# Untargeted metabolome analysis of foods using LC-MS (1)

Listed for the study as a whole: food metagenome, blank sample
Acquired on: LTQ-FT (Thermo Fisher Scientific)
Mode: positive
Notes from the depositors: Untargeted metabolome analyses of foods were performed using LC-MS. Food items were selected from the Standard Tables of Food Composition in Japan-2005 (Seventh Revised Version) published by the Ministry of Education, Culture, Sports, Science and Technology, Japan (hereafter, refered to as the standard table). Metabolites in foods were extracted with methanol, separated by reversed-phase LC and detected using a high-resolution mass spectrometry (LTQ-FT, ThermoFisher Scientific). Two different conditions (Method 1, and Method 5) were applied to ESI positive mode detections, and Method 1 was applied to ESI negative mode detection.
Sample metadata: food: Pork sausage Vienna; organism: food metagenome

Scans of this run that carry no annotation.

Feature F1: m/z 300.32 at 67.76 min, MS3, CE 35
LARGE [>25%]: [270.3155, 282.2654]
MEDIUM [5-25%]: [253.1142, 264.3505, 265.3672]

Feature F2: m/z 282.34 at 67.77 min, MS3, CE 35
LARGE [>25%]: [252.3224, 264.2882]
MEDIUM [5-25%]: [254.3992, 265.3575]
SMALL [<5%]: [135.2329, 238.3370]

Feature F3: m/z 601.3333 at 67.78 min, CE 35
LARGE [>25%]: [582.3240, 583.3000]
MEDIUM [5-25%]: [181.1272, 367.1809, 428.4750, 449.4847, 477.5275, 488.3080, 510.3792, 519.1788, 537.2553, 541.7396, 551.6287, 556.3195, 557.3268, 558.6326, 564.2809, 565.7010, 570.5257]
SMALL [<5%]: [315.0312, 341.6932, 387.3572]

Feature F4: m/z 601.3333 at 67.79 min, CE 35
LARGE [>25%]: [517.3658, 524.7570, 583.3046, 584.5739, 590.1824]
MEDIUM [5-25%]: [367.3658, 373.1180, 386.4066, 510.1065, 510.9373, 519.7728, 528.2009, 537.3563, 541.7614, 553.0894, 555.9051, 566.0459, 573.3644, 582.3575, 585.4088, 593.8691, 594.6259]

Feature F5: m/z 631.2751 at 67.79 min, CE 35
LARGE [>25%]: [478.4095, 581.3395, 599.4091, 613.1389]
MEDIUM [5-25%]: [299.3349, 479.8989, 480.5218, 538.3939, 598.8030]
SMALL [<5%]: [462.6765, 476.4004, 518.2399, 612.4310]

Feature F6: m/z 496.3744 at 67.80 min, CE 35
LARGE [>25%]: [411.3028, 442.2356, 452.5534, 464.1035, 478.8596, 481.1112]
MEDIUM [5-25%]: [149.1407, 217.2343, 220.0190, 261.1842, 416.4726, 436.1610, 437.1322, 446.3099, 447.3468, 482.2647]

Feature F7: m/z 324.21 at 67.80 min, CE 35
LARGE [>25%]: [268.2146]

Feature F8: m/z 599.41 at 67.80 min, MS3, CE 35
LARGE [>25%]: [476.3301]
MEDIUM [5-25%]: [313.0952, 494.1772, 581.3868, 582.3548]

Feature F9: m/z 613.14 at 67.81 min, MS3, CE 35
LARGE [>25%]: [581.3164, 595.2928]
MEDIUM [5-25%]: [224.4277, 289.4119, 297.0845, 354.3093, 363.2617, 389.0606, 478.1007, 538.5135, 596.5012, 598.4788]
SMALL [<5%]: [570.2324]

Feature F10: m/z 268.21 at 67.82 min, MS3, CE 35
LARGE [>25%]: [212.1359]
MEDIUM [5-25%]: [252.1755]

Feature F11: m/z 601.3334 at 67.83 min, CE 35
LARGE [>25%]: [429.2227, 491.0338, 521.6484, 584.0785]
MEDIUM [5-25%]: [184.9023, 273.1782, 330.3166, 370.1946, 402.2089, 437.3773, 450.4470, 463.0265, 511.1813, 513.0230, 530.4026, 542.4108, 557.2333, 561.4415, 566.2457, 584.6951, 585.3166, 592.7441]

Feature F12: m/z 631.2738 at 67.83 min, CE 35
LARGE [>25%]: [478.2621, 581.4026, 599.2422, 613.1866]
MEDIUM [5-25%]: [299.1748, 480.2109, 485.4633, 538.2910, 595.3138]
SMALL [<5%]: [494.2817, 560.7402]

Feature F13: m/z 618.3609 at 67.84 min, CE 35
LARGE [>25%]: [442.3109, 596.3271, 600.2407]
MEDIUM [5-25%]: [334.1221, 352.2778, 411.0377, 415.3724, 435.0561, 449.0844, 465.3582, 471.3530, 481.5298, 490.1840, 540.4072, 560.9539, 566.2144, 568.1972, 574.8597, 577.0476, 580.5078, 583.1987, 589.6492]

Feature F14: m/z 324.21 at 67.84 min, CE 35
LARGE [>25%]: [268.2269]

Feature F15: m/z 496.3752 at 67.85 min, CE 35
LARGE [>25%]: [411.1641, 478.3247]
MEDIUM [5-25%]: [184.0818, 359.3158, 419.3555, 425.2713, 468.3750, 479.2017]
SMALL [<5%]: [358.0137, 434.9903, 437.0005, 452.4184, 486.9995]

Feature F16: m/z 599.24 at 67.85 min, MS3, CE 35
LARGE [>25%]: [476.2913]
MEDIUM [5-25%]: [287.3176, 313.2478, 571.4666, 581.3275, 582.1954]
SMALL [<5%]: [304.3286, 450.3264]

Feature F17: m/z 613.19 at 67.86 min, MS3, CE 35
LARGE [>25%]: [278.8893, 391.3347, 581.2696, 581.9597]
MEDIUM [5-25%]: [297.2354, 500.2405, 571.1466]

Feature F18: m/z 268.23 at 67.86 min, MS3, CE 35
LARGE [>25%]: [212.1105]
SMALL [<5%]: [252.1474]

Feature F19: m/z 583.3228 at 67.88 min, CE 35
LARGE [>25%]: [342.4189, 566.3216]
MEDIUM [5-25%]: [565.3504]
SMALL [<5%]: [209.0332, 534.2818, 567.3768]

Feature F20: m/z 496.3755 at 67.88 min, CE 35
LARGE [>25%]: [411.2580, 478.2697]
MEDIUM [5-25%]: [184.0886, 328.2175, 378.2378, 413.6860, 460.2341, 465.4198, 470.7291, 479.0837, 479.9508]
SMALL [<5%]: [270.0541, 299.1148, 342.1469, 396.4680, 408.0496, 461.3481]

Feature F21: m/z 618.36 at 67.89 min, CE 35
LARGE [>25%]: [314.9819, 361.1213, 406.0978, 411.2643, 453.0202, 480.8186, 503.3288, 531.1119, 560.7556, 574.6498, 581.8373, 583.4308, 587.9048, 600.0557, 601.4935, 608.8427]
MEDIUM [5-25%]: [314.1890, 389.2875, 391.1458, 429.3835, 565.1035, 600.6808]

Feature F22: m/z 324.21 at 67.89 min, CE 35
LARGE [>25%]: [268.1347]
SMALL [<5%]: [212.0672]

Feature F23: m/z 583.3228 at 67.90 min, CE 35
LARGE [>25%]: [514.2361, 566.3560, 567.3220]
MEDIUM [5-25%]: [343.3141]
SMALL [<5%]: [477.9290, 510.4025, 568.4303]

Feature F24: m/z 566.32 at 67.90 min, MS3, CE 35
LARGE [>25%]: [341.4370, 342.3928]

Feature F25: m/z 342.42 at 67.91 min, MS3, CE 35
LARGE [>25%]: [102.8555, 193.6497, 201.1463, 267.7883, 283.3395]

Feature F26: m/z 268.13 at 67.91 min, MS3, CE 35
LARGE [>25%]: [212.1112]
SMALL [<5%]: [184.0111, 252.0455]

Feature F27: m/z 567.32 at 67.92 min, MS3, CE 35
LARGE [>25%]: [341.4473, 342.3777, 343.4865, 398.2804, 399.3251, 549.2017, 550.4354]
MEDIUM [5-25%]: [245.2879]

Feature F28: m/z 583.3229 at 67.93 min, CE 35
LARGE [>25%]: [565.3239, 566.3569]
MEDIUM [5-25%]: [341.4033]
SMALL [<5%]: [297.1101, 343.6664]

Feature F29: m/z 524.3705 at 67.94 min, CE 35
LARGE [>25%]: [506.4142]
MEDIUM [5-25%]: [184.1322]

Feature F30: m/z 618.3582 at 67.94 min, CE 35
LARGE [>25%]: [235.1661, 302.9595, 309.0297, 505.0787, 586.8099, 595.4371, 599.6411, 600.4285, 601.5278]
MEDIUM [5-25%]: [412.3142]
